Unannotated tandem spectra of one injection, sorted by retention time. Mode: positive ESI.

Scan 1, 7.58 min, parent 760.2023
strong (>30%): 223.0477 299.0495 355.0617 356.0634
medium (5-30%): 73.0131 224.0477 225.0287 226.0245 266.9854 281.0390 284.9965 297.0700 300.0524 301.0496 341.0077 357.0586 358.0577 359.0204 360.0211 371.0947 372.0944 373.0844 429.0844 430.0868
weak (<5%): 207.0170 227.0239 286.9926 706.3558

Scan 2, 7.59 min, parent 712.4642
strong (>30%): 398.2763 400.2731 674.4894
medium (5-30%): 362.2984 363.3018 399.2792 401.2797 638.5122 639.5131 675.4930 676.4890 677.4903 709.3647
weak (<5%): 338.2986 434.2529 435.2530 436.2516 627.6055 628.4783 640.5189 668.3201 678.4875 709.4847 709.5700 710.3767 710.4662 710.5913 712.4600

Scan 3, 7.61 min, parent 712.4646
strong (>30%): 398.2754 400.2727 674.4886
medium (5-30%): 362.2970 399.2788 401.2769 638.5128 639.5178 675.4939 676.4878 677.4886 709.3721 710.3701
weak (<5%): 237.0973 338.2934 363.2989 434.2548 436.2495 625.3409 627.4619 627.6035 640.5145 678.4902 709.4902 709.5601 710.4680 710.5441 712.4604

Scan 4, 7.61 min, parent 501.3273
strong (>30%): 374.2231 501.3257
medium (5-30%): 276.1812 375.2271 403.2857
weak (<5%): 81.0373 100.0838 123.0164 181.0626 197.0612 209.0654 224.1477 237.0964 277.1816 295.1348 376.2239 405.2202 499.2514 499.3090 499.4048

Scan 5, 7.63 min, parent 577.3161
strong (>30%): 535.2693 577.3164
medium (5-30%): 507.2699 536.2738 575.4645
weak (<5%): 105.0405 121.0733 123.0143 181.0621 197.0624 235.1485 255.1019 319.2099 435.2465 447.2100 448.2210 461.2310 462.2336 508.2645 517.2555 533.2522 534.2539 537.2747 549.3180 574.4824 574.5234 575.3047 575.3657

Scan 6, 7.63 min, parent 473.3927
strong (>30%): 473.3931
medium (5-30%): 471.3314
weak (<5%): 95.0587 145.0801 179.0815 195.0812 209.0640 255.1063 325.1479 418.2941 471.2429

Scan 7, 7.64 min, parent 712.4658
strong (>30%): 398.2756 400.2727 674.4891
medium (5-30%): 362.2960 399.2790 401.2765 627.4620 675.4928 676.4879 677.4867 709.3649 710.3711
weak (<5%): 338.2955 363.3051 434.2522 436.2524 625.3425 627.6017 628.4653 638.5151 639.5165 708.3613 709.5666 709.7358 710.4642 710.5836 710.6540 712.4641

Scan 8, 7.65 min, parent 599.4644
strong (>30%): 321.1576
medium (5-30%): 322.1605 599.4639
weak (<5%): 181.0641 323.1639 562.3861 563.3887 564.3756 597.3031 597.4871

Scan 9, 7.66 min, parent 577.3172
strong (>30%): 535.2692 577.3155
medium (5-30%): 507.2726 536.2707 575.4634
weak (<5%): 105.0409 123.0127 223.0844 235.1148 237.0899 251.0776 319.2123 344.2863 435.2491 447.2110 461.2371 506.2300 508.2793 517.2680 533.2554 534.2645 535.2010 537.2789 549.3307 550.3183 574.5311 575.3044 575.4133

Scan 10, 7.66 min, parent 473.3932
strong (>30%): 473.3929
medium (5-30%): 123.0142 209.0612 237.0920 471.3235
weak (<5%): 121.0399 197.0606

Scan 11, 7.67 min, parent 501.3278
strong (>30%): 374.2229 501.3265
medium (5-30%): 276.1808 375.2276
weak (<5%): 105.0400 123.0144 137.0327 181.0623 183.0425 195.0807 197.0577 209.0634 223.0777 237.0926 246.0953 251.1125 277.1862 376.2234 403.2888 437.9581 499.3222 499.3627 499.4220

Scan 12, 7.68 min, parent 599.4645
strong (>30%): 321.1574
medium (5-30%): 322.1615 599.4651
weak (<5%): 105.0417 323.1636 325.1816 597.4850 597.5247

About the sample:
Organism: Moorena bouillonii
Mass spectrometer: impact HD
Shrimp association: shrimp
Extract: dichloromethane-methanol (2:1)
Setting: Saipan
Latitude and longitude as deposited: 15.16 N, 145.76 E
Material: cyanobacterial biomass
Title: Moorena bouillonii extracts
